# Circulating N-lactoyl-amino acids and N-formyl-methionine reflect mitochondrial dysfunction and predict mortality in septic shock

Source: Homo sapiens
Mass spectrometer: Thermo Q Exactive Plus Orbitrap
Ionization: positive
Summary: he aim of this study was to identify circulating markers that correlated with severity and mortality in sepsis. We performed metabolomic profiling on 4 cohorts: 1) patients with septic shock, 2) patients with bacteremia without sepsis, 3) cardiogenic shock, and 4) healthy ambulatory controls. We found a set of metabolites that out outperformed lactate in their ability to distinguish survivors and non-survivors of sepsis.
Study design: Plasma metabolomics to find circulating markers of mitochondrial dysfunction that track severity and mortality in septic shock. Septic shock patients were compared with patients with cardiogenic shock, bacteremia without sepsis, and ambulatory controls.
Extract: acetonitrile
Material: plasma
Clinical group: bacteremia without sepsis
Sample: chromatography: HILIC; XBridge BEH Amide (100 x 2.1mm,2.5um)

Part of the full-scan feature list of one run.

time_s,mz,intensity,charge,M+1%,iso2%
490,147.172,5.0e4,-,-,-
490,116.082,4.8e4,-,-,-
490,345.049,4.2e4,-,-,-
490,361.122,4.1e4,-,-,-
490,305.027,4.0e4,-,-,-
490,117.068,3.7e4,-,-,-
491,183.110,1.6e5,-,-,-
491,337.182,9.0e4,-,-,-
491,205.092,6.1e4,-,-,-
491,87.046,4.6e4,-,-,-
491,82.065,4.0e4,-,-,-
492,162.132,8.0e5,1,7,-
492,128.071,5.7e5,1,8,-
492,75.055,5.4e5,-,-,-
492,99.092,5.3e5,1,5,-
492,175.109,4.6e5,-,-,-
492,100.076,2.7e5,-,-,-
492,98.096,2.1e5,-,-,-
492,124.087,1.8e5,-,-,-
492,85.065,1.2e5,-,-,-
492,327.009,1.0e5,-,-,-
492,117.102,1.0e5,-,-,-
492,527.251,9.7e4,-,-,-
492,375.138,9.6e4,-,-,-
492,439.203,8.9e4,-,-,-
492,477.150,8.3e4,-,-,-
492,112.076,6.8e4,-,-,-
492,154.061,5.9e4,-,-,-
492,213.160,5.4e4,-,-,-
492,144.138,4.9e4,-,-,-
492,275.094,4.4e4,-,-,-
492,660.202,4.1e4,-,-,-
492,507.126,4.1e4,-,-,-
492,94.065,4.1e4,-,-,-
492,367.031,3.9e4,-,-,-
492,435.159,3.8e4,-,-,-
493,129.102,6.8e5,1,6,-
493,88.076,5.1e5,-,-,-
493,359.164,3.0e5,1,12,-
493,185.069,2.6e5,-,-,-
493,85.084,2.4e5,-,-,-
493,207.051,2.2e5,-,-,-
493,311.035,1.9e5,-,-,-
493,175.094,1.5e5,-,-,-
493,293.218,1.4e5,-,-,-
493,492.114,1.4e5,1,28,-
493,514.097,1.4e5,-,-,-
493,74.024,1.0e5,-,-,-
493,101.107,9.4e4,-,-,-
493,231.069,9.4e4,-,-,-
493,536.079,8.3e4,1,34,-
493,190.157,8.1e4,-,-,-
493,479.122,7.3e4,-,-,-
493,113.107,6.9e4,-,-,-
493,315.200,6.8e4,-,-,-
493,638.220,5.9e4,-,-,-
493,457.141,5.4e4,-,-,-
493,171.053,5.3e4,-,-,-
493,409.012,4.0e4,-,-,-
493,430.994,3.8e4,-,-,-
495,80.049,3.7e5,-,-,-
495,260.197,3.2e5,1,17,-
495,175.146,1.4e5,-,-,-
495,134.094,7.1e4,-,-,-
495,162.126,6.7e4,-,-,-
495,387.030,6.2e4,-,-,-
495,195.121,5.0e4,-,-,-
496,357.249,1.7e5,1,19,-
496,175.199,1.2e5,-,-,-
496,279.203,5.7e4,-,-,-
497,179.128,2.2e5,2,18,-
497,175.042,1.7e5,-,-,-
497,147.053,4.0e4,-,-,-
497,255.145,3.9e4,-,-,-
498,144.102,2.7e5,-,-,-
498,144.982,2.4e5,-,-,-
498,72.081,1.1e5,-,-,-
498,98.071,7.7e4,-,-,-
500,88.076,4.8e5,-,-,-
500,273.080,8.1e4,-,-,-
500,209.129,5.7e4,-,-,-
500,132.077,4.4e4,-,-,-
500,590.091,4.0e4,-,-,-
502,87.046,4.6e4,-,-,-
503,117.074,3.7e5,1,8,-
503,114.066,2.6e5,-,-,-
503,146.980,1.1e5,-,-,-
503,99.067,7.7e4,-,-,-
503,133.092,5.6e4,-,-,-
503,143.118,5.2e4,-,-,-
503,116.066,4.7e4,-,-,-
503,132.077,4.1e4,-,-,-
505,88.076,5.1e5,-,-,-
505,116.067,4.8e4,-,-,-
506,158.922,9.5e4,-,-,-
506,133.102,4.6e4,-,-,-
507,163.108,5.5e4,-,-,-
510,309.166,1.1e5,-,-,-
510,133.101,4.1e4,-,-,-
511,128.954,5.9e5,-,-,-
511,114.091,5.2e5,-,-,-
515,130.123,4.6e4,-,-,-
515,176.141,4.2e4,-,-,-
518,175.136,4.1e4,-,-,-
520,128.954,6.3e5,-,-,-
520,171.113,3.8e4,-,-,-
521,175.113,1.1e5,-,-,-
529,298.188,2.2e5,1,16,-
534,189.087,1.7e5,1,11,-
535,130.050,6.8e5,-,-,-
535,128.954,5.5e5,-,-,-
535,389.973,4.3e5,-,-,-
535,347.013,3.9e5,1,18,-
535,465.968,2.3e5,-,-,-
535,443.986,1.8e5,-,-,-
535,487.950,1.6e5,-,-,-
535,302.020,1.4e5,-,-,-
535,365.996,6.8e4,-,-,-
535,325.161,4.3e4,-,-,-
535,565.927,4.3e4,-,-,-
535,543.946,3.8e4,-,-,-
536,344.014,2.2e5,-,-,-
536,405.947,1.2e5,-,-,-
537,148.061,8.0e4,-,-,-
539,315.065,8.8e4,-,-,-
540,367.991,9.8e5,-,-,-
540,128.954,5.4e5,-,-,-
540,331.054,4.1e5,1,11,-
540,104.071,4.0e5,-,-,-
540,159.149,2.2e5,1,10,-
540,712.993,9.2e4,-,-,-
540,324.002,8.3e4,-,-,-
540,236.096,7.2e4,-,-,-
540,509.932,6.8e4,-,-,-
540,390.976,5.6e4,-,-,-
540,467.951,4.3e4,-,-,-
540,87.046,4.1e4,-,-,-
544,315.105,4.0e4,-,-,-
546,708.038,5.2e4,-,-,-
550,235.093,8.3e5,-,-,-
550,177.087,3.8e5,-,-,-
550,383.965,1.5e5,1,16,-
550,368.994,1.1e5,-,-,-
550,363.036,9.7e4,-,-,-
550,471.976,6.3e4,-,-,-
550,691.011,4.1e4,-,-,-
551,734.975,7.6e4,1,29,-
551,295.102,4.4e4,-,-,-
553,214.032,1.7e5,-,-,-
554,315.099,1.2e5,-,-,-
555,124.039,4.3e4,-,-,-
568,156.077,1.0e6,-,-,-
572,89.035,1.3e5,-,-,-
572,124.039,4.1e4,-,-,-
573,128.954,5.6e5,-,-,-
573,445.969,5.3e4,-,-,-
599,128.954,6.6e5,-,-,-
616,168.946,5.4e4,-,-,-
617,128.954,7.1e5,-,-,-
617,144.928,2.2e5,-,-,-
617,114.066,2.2e5,-,-,-
617,142.939,4.0e4,-,-,-
623,361.020,4.9e4,-,-,-
625,339.038,9.1e4,-,-,-
626,164.930,3.5e5,-,-,-
631,104.992,1.2e5,-,-,-
636,236.899,6.0e4,-,-,-
638,128.954,7.3e5,-,-,-
650,147.113,8.2e5,-,-,-
650,239.106,4.4e4,-,-,-
650,154.061,4.2e4,-,-,-
663,242.907,8.2e4,-,-,-
664,142.948,7.6e5,-,-,-
667,114.066,1.9e5,-,-,-
673,175.119,1.2e6,-,-,-
677,220.925,3.2e5,-,-,-
677,240.990,3.7e4,-,-,-
682,142.948,7.7e5,-,-,-
682,262.907,1.4e5,-,-,-
682,300.892,1.0e5,-,-,-
687,340.884,6.2e4,-,-,-
689,114.066,1.8e5,-,-,-
689,154.061,4.6e4,-,-,-
698,142.948,7.2e5,-,-,-
706,175.119,8.1e5,-,-,-
715,175.119,7.0e5,-,-,-
715,114.066,1.8e5,-,-,-
718,298.903,6.1e4,-,-,-
723,142.948,6.2e5,-,-,-
723,116.071,4.1e5,-,-,-
761,118.086,1.2e6,-,-,-
761,114.066,1.8e5,-,-,-
762,215.016,3.3e5,-,-,-
773,288.196,4.8e4,-,-,-
794,103.050,4.8e4,-,-,-
795,119.086,1.9e5,-,-,-
795,210.061,5.6e4,-,-,-
799,124.039,6.5e4,-,-,-
804,135.080,2.0e5,-,-,-
806,198.944,2.4e5,-,-,-
806,176.962,2.3e5,-,-,-
806,106.068,6.9e4,-,-,-
806,85.028,4.2e4,-,-,-
807,230.990,5.2e4,-,-,-
811,254.939,4.9e4,-,-,-
814,100.039,7.7e4,-,-,-
816,276.921,7.4e4,-,-,-
821,180.087,9.6e4,-,-,-
823,144.066,7.1e4,-,-,-
828,104.107,3.9e4,-,-,-
829,84.044,4.0e5,-,-,-
829,156.077,2.4e5,-,-,-
829,290.906,7.2e4,-,-,-
839,161.024,4.2e5,1,4,4
839,274.932,1.2e5,-,-,-
839,157.975,6.8e4,-,-,-
839,88.039,4.5e4,-,-,-
839,137.133,4.4e4,-,-,-
839,256.973,4.3e4,-,-,-
840,214.090,2.8e5,1,12,-
840,108.044,5.3e4,-,-,-
840,186.107,4.2e4,-,-,-
840,81.070,4.2e4,-,-,-
841,208.991,1.0e6,1,2,7
841,254.975,3.4e5,-,-,-
841,224.965,1.1e5,-,-,-
841,88.058,1.1e5,-,-,-
841,209.990,1.0e5,-,-,-
841,168.998,9.2e4,-,-,-
841,203.053,6.3e4,-,-,-
841,175.985,5.4e4,-,-,-
841,132.075,5.3e4,-,-,-
841,122.060,4.4e4,-,-,-
841,218.936,3.9e4,-,-,-
842,96.995,6.4e4,-,-,-
842,118.050,6.1e4,-,-,-
842,262.077,4.7e4,-,-,-
842,317.942,4.4e4,-,-,-
846,313.983,1.5e5,1,18,11
846,199.009,1.5e5,-,-,-
846,240.000,1.3e5,1,17,-
846,126.055,1.0e5,-,-,-
846,240.998,9.9e4,-,-,-
846,174.973,9.9e4,-,-,-
846,317.172,7.6e4,-,-,-
846,501.199,5.6e4,-,-,-
846,100.051,4.9e4,-,-,-
846,528.199,4.0e4,-,-,-
846,286.968,4.0e4,-,-,-
846,113.060,4.0e4,-,-,-
846,99.044,3.8e4,-,-,-
848,231.066,3.6e5,1,6,-
848,191.073,2.6e5,1,8,-
848,318.939,1.8e5,-,-,-
848,295.190,1.5e5,-,-,-
848,165.022,1.2e5,-,-,-
848,259.061,9.8e4,-,-,-
848,245.024,6.4e4,-,-,-
848,316.979,6.0e4,-,-,-
848,247.040,5.5e4,-,-,-
848,340.248,5.2e4,-,-,-
848,333.146,4.7e4,-,-,-
848,101.060,4.6e4,-,-,-
848,312.987,4.2e4,-,-,-
849,167.037,8.0e4,-,-,-
850,189.058,2.6e5,1,8,-
852,229.050,4.7e5,1,7,4
852,194.118,4.1e5,1,10,-
852,382.200,1.0e5,1,19,-
852,134.118,8.9e4,-,-,-
852,338.163,8.5e4,-,-,-
852,409.200,7.4e4,-,-,-
852,311.163,4.4e4,-,-,-
852,222.113,4.0e4,-,-,-
852,316.285,3.8e4,-,-,-
853,185.081,8.1e4,-,-,-
854,172.133,1.5e5,-,-,-
854,217.107,8.1e4,-,-,-
854,126.066,7.7e4,-,-,-
854,223.064,5.7e4,-,-,-
854,192.088,4.3e4,-,-,-
856,276.196,1.2e6,1,18,-
856,339.264,2.2e5,1,19,-
856,122.072,2.0e5,-,-,-
856,108.056,7.7e4,-,-,-
856,186.149,5.9e4,-,-,-
856,109.101,5.4e4,-,-,-
857,316.189,1.5e5,-,-,-
857,327.008,1.4e5,-,-,-
857,214.180,1.4e5,-,-,-
857,329.005,1.3e5,-,-,-
857,200.165,1.1e5,-,-,-
857,149.082,7.0e4,-,-,-
857,220.134,6.3e4,-,-,-
857,294.207,6.2e4,-,-,-
857,135.067,5.8e4,-,-,-
857,332.162,4.7e4,-,-,-
857,227.176,4.6e4,-,-,-
857,98.984,4.5e4,-,-,-
857,354.285,4.5e4,-,-,-
857,95.086,4.2e4,-,-,-
857,159.067,4.1e4,-,-,-
857,239.128,3.9e4,-,-,-
858,228.196,3.0e5,1,15,-
858,120.056,2.3e5,-,-,-
858,174.078,1.0e5,-,-,-
858,399.251,7.9e4,-,-,-
858,173.082,7.0e4,-,-,-
858,143.118,6.2e4,-,-,-
858,158.154,5.9e4,-,-,-
858,163.076,5.3e4,-,-,-
858,199.170,5.0e4,-,-,-
858,148.087,4.6e4,-,-,-
858,163.098,4.4e4,-,-,-
858,136.087,4.3e4,-,-,-
858,161.081,4.0e4,-,-,-
858,139.050,3.8e4,-,-,-
859,149.024,5.1e5,1,8,-
859,279.159,2.4e5,1,15,-
859,415.212,1.4e5,1,25,-
859,134.071,1.3e5,-,-,-
859,432.238,1.1e5,1,23,-
859,288.254,1.1e5,-,-,-
859,258.243,7.3e4,-,-,-
859,473.265,5.8e4,-,-,-
859,197.989,5.5e4,-,-,-
859,179.118,4.6e4,-,-,-
859,146.072,4.0e4,-,-,-
861,313.144,4.9e5,1,22,-
861,91.054,2.1e5,-,-,-
861,205.086,1.5e5,-,-,-
861,262.238,1.1e5,-,-,-
861,358.202,5.6e4,-,-,-
861,111.067,4.0e4,-,-,-
862,290.269,8.5e5,1,16,-
862,110.072,2.7e5,-,-,-
862,256.264,1.4e5,-,-,-
862,282.280,1.3e5,-,-,-
862,228.233,9.0e4,-,-,-
862,353.267,7.3e4,-,-,-
862,318.301,6.8e4,-,-,-
862,288.004,5.7e4,-,-,-
863,263.038,1.2e5,-,-,-
865,381.298,4.8e4,-,-,-
866,125.108,1.6e5,-,-,-
866,217.084,4.0e4,-,-,-
867,142.123,1.2e5,-,-,-
867,258.279,9.4e4,-,-,-
867,128.107,8.8e4,-,-,-
867,172.170,7.3e4,-,-,-
867,230.248,5.2e4,-,-,-
867,302.940,4.2e4,-,-,-
869,122.097,6.1e5,1,9,-
869,156.139,4.6e4,-,-,-
871,274.274,1.8e5,1,19,-
871,278.903,5.5e4,-,-,-
871,242.973,4.6e4,-,-,-
871,361.020,4.0e4,-,-,-
872,297.022,7.8e4,-,-,-
874,246.243,2.6e5,-,-,-
874,346.020,9.3e4,-,-,-
875,263.056,1.9e5,-,-,-
875,224.095,1.4e5,-,-,-
875,339.038,1.2e5,-,-,-
875,375.099,6.9e4,-,-,-
875,368.002,4.3e4,-,-,-
875,291.087,3.8e4,-,-,-
876,281.049,3.4e5,-,-,-
876,199.001,1.9e5,1,7,38
876,139.123,1.4e5,-,-,-
876,261.077,1.1e5,-,-,-
876,218.212,6.6e4,-,-,-
876,457.161,5.7e4,-,-,-
878,216.099,4.3e4,-,-,-
881,304.300,1.7e5,1,19,-
881,346.311,8.4e4,-,-,-
881,219.175,5.2e4,-,-,-
883,359.125,3.4e5,1,14,-
883,430.162,1.4e5,-,-,-
883,348.326,1.3e5,1,24,-
883,396.916,1.1e5,-,-,-
883,330.098,9.4e4,-,-,-
883,97.076,8.9e4,-,-,-
883,223.045,8.0e4,-,-,-
883,332.331,5.4e4,-,-,-
883,242.284,4.6e4,-,-,-
883,190.107,4.4e4,-,-,-
883,303.087,4.1e4,-,-,-
884,230.248,4.3e5,1,17,-
884,277.072,4.9e4,-,-,-
885,270.279,4.9e4,-,-,-
887,272.295,4.5e4,-,-,-
888,202.217,1.4e5,-,-,-
889,174.185,3.8e4,-,-,-
891,315.068,1.7e5,1,19,17
891,331.045,1.5e5,-,-,-
891,337.049,6.6e4,-,-,-
891,353.027,5.4e4,-,-,-
891,205.170,3.8e4,-,-,-
893,391.961,1.1e5,1,21,-
896,191.154,1.6e5,1,13,-
897,165.139,7.5e4,-,-,-
898,88.076,1.1e6,-,-,-
901,177.139,1.9e5,1,12,-
904,137.107,3.0e5,1,8,-
904,120.081,2.1e5,1,10,-
907,136.112,4.9e4,-,-,-
